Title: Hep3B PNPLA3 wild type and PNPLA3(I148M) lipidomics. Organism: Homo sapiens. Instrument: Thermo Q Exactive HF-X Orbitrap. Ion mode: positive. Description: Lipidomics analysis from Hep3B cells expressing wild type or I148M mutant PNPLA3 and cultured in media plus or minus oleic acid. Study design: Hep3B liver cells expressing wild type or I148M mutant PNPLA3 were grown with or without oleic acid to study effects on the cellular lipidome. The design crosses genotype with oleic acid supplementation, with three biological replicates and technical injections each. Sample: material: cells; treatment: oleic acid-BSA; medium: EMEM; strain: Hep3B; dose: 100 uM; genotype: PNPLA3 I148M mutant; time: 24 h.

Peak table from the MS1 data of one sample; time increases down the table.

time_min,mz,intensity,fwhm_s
21.79,369.403,1.6e6,7
21.79,218.984,1.4e6,4
21.79,219.096,1.3e6,6
21.79,760.674,1.2e6,12
21.79,330.054,1.1e6,4
21.79,329.803,1.0e6,4
21.79,369.410,9.7e5,8
21.80,1324.181,4.2e6,5
21.80,1305.338,1.6e6,5
21.80,1306.326,1.5e6,5
21.80,372.446,1.2e6,6
21.82,673.589,2.7e6,7
21.82,681.483,1.2e6,12
21.82,689.563,9.6e5,4
21.83,998.910,4.6e6,5
21.83,419.315,3.1e6,74
21.83,930.848,1.5e6,5
21.83,997.898,9.8e5,5
21.83,273.185,8.9e5,5
21.83,369.300,8.1e5,5
21.85,1300.263,4.5e6,4
21.85,663.453,4.1e6,16
21.85,1333.248,3.1e6,5
21.85,1277.194,2.1e6,4
21.85,1398.285,1.3e6,4
21.85,925.818,1.3e6,5
21.85,851.787,1.1e6,6
21.85,723.512,1.1e6,16
21.85,848.770,1.1e6,6
21.85,537.535,9.7e5,191
21.85,970.882,9.4e5,5
21.88,1931.819,6.5e6,4
21.88,301.289,3.2e6,5
21.88,683.655,3.2e6,5
21.88,1896.748,3.1e6,4
21.88,1272.154,2.8e6,4
21.88,210.306,2.0e6,4
21.88,993.935,1.9e6,4
21.88,1290.207,1.7e6,4
21.88,210.418,1.7e6,4
21.88,210.195,1.5e6,4
21.88,726.691,1.2e6,16
21.88,540.447,9.7e5,7
21.88,256.263,6.7e5,5
21.89,751.636,4.3e6,6
21.89,864.839,1.9e6,6
21.89,730.658,1.5e6,7
21.89,1995.853,1.3e6,4
21.89,1017.882,8.6e5,4
21.89,1033.968,8.4e5,4
21.91,1008.895,5.3e6,5
21.91,1475.329,3.9e6,4
21.91,1613.506,1.9e6,5
21.91,1411.296,1.7e6,5
21.91,631.566,1.6e6,5
21.91,1088.957,7.6e5,4
21.92,1007.840,6.8e6,5
21.92,1715.560,3.9e6,4
21.92,1611.499,2.2e6,4
21.92,246.981,1.2e6,5
21.94,996.029,3.6e6,5
21.94,977.913,3.4e6,6
21.94,1029.957,2.8e6,5
21.94,997.052,2.5e6,5
21.94,1028.958,2.4e6,5
21.94,246.723,2.2e6,5
21.94,1027.938,1.8e6,5
21.94,969.886,1.7e6,7
21.94,246.730,1.5e6,7
21.94,246.974,1.2e6,5
21.94,565.567,1.1e6,193
21.94,394.352,9.2e5,13
21.94,628.499,8.4e5,191
21.96,1933.785,3.3e6,3
21.96,214.349,2.3e6,11
21.96,1689.541,1.5e6,10
21.96,240.470,8.6e5,6
21.96,746.562,8.5e5,16
21.97,577.518,6.7e6,5
21.97,969.659,4.2e6,4
21.97,952.253,4.1e6,5
21.97,953.241,2.7e6,4
21.97,659.598,1.6e6,7
21.97,1626.516,1.2e6,4
21.97,1335.266,1.2e6,4
21.97,1936.735,1.1e6,4
21.97,240.226,1.1e6,6
21.97,600.468,1.0e6,191
21.97,954.228,1.0e6,4
21.97,240.477,9.9e5,6
21.97,512.416,9.5e5,68
21.97,218.211,8.0e5,60
21.97,971.692,7.6e5,5
21.97,716.629,6.6e5,12
21.98,240.219,1.4e6,5
21.98,556.442,1.1e6,175
21.98,961.750,1.1e6,5
21.98,204.098,9.3e5,10
21.98,906.843,7.9e5,7
21.98,686.657,7.7e5,13
21.98,681.595,7.4e5,10
22.00,981.824,5.2e6,8
22.00,1877.741,4.4e6,6
22.00,1322.253,2.6e6,4
22.00,633.581,1.7e6,8
22.00,371.367,1.2e6,4
22.00,1005.857,9.1e5,7
22.01,551.503,2.4e6,4
22.01,878.812,1.5e6,28
22.01,1295.232,1.5e6,4
22.01,931.851,1.0e6,17
22.01,760.694,9.8e5,13
22.01,639.582,8.3e5,191
22.01,233.716,6.4e5,7
22.01,1053.931,5.8e5,12
22.03,665.655,4.0e6,193
22.03,1017.874,1.4e6,6
22.03,384.326,1.3e6,186
22.03,383.331,9.6e5,4
22.03,512.301,7.4e5,181
22.03,989.856,5.7e5,4
22.03,424.363,5.5e5,31
22.04,657.593,3.3e6,196
22.04,777.653,1.3e6,5
22.04,1690.547,1.3e6,5
22.04,713.654,1.2e6,65
22.04,935.772,1.0e6,4
22.04,282.279,1.0e6,203
22.04,584.473,1.0e6,192
22.04,1438.316,7.7e5,4
22.04,674.619,6.3e5,17
22.04,739.704,6.1e5,22
22.04,640.585,5.8e5,4
22.06,745.656,8.0e6,205
22.06,902.816,6.4e6,27
22.06,683.608,4.2e6,186
22.06,955.809,3.3e6,9
22.06,699.604,3.2e6,187
22.06,850.785,1.8e6,15
22.06,874.786,1.5e6,26
22.06,1050.942,1.3e6,9
22.06,935.971,1.0e6,4
22.06,926.578,9.2e5,9
22.06,943.291,8.4e5,8
22.06,944.306,6.5e5,6
22.07,798.712,6.3e6,5
22.07,635.597,3.9e6,6
22.07,991.917,2.2e6,13
22.07,1851.724,1.5e6,7
22.07,214.347,9.7e5,6
22.07,734.680,6.0e5,5
22.07,231.093,5.3e5,63
22.09,1064.957,7.1e6,20
22.09,607.566,1.5e6,6
22.09,579.535,1.2e6,5
22.09,1048.927,1.1e6,4
22.09,575.503,1.0e6,7
22.09,1825.710,8.0e5,4
22.09,672.525,7.4e5,43
22.09,786.600,7.4e5,24
22.09,690.648,6.6e5,8
22.09,994.913,6.3e5,5
22.10,913.819,6.1e6,5
22.10,929.792,1.6e6,5
22.12,1022.913,8.8e5,4
22.12,214.352,6.7e5,8
22.13,1005.884,3.0e6,5
22.13,1027.947,2.4e6,7
22.13,1295.235,1.7e6,5
22.13,663.636,1.1e6,7
22.13,1057.955,9.4e5,4
22.13,1021.856,8.8e5,5
22.13,549.487,8.7e5,12
22.13,1892.760,5.5e5,4
22.15,1056.952,8.4e5,6
22.15,1088.956,7.8e5,6
22.15,523.472,5.3e5,8
22.16,979.866,4.7e6,6
22.16,1030.936,1.4e6,7
22.16,995.840,1.2e6,7
22.16,1361.282,8.0e5,3
22.18,1026.942,2.1e6,9
22.18,429.372,5.9e5,13
22.18,944.898,5.5e5,8
22.19,953.850,1.8e6,10
22.19,1018.883,5.1e5,5
22.21,1090.973,6.9e6,5
22.21,1024.926,1.7e6,11
22.21,968.889,1.3e6,18
22.21,675.627,1.1e6,10
22.22,998.911,1.5e6,4
22.24,273.185,1.0e6,20
22.24,1654.544,7.9e5,5
22.24,942.885,6.4e5,4
22.25,918.885,2.8e6,6
22.25,1349.281,2.3e6,5
22.25,243.211,1.9e6,5
22.25,257.226,1.6e6,5
22.25,391.284,1.3e6,48
22.25,215.179,1.3e6,5
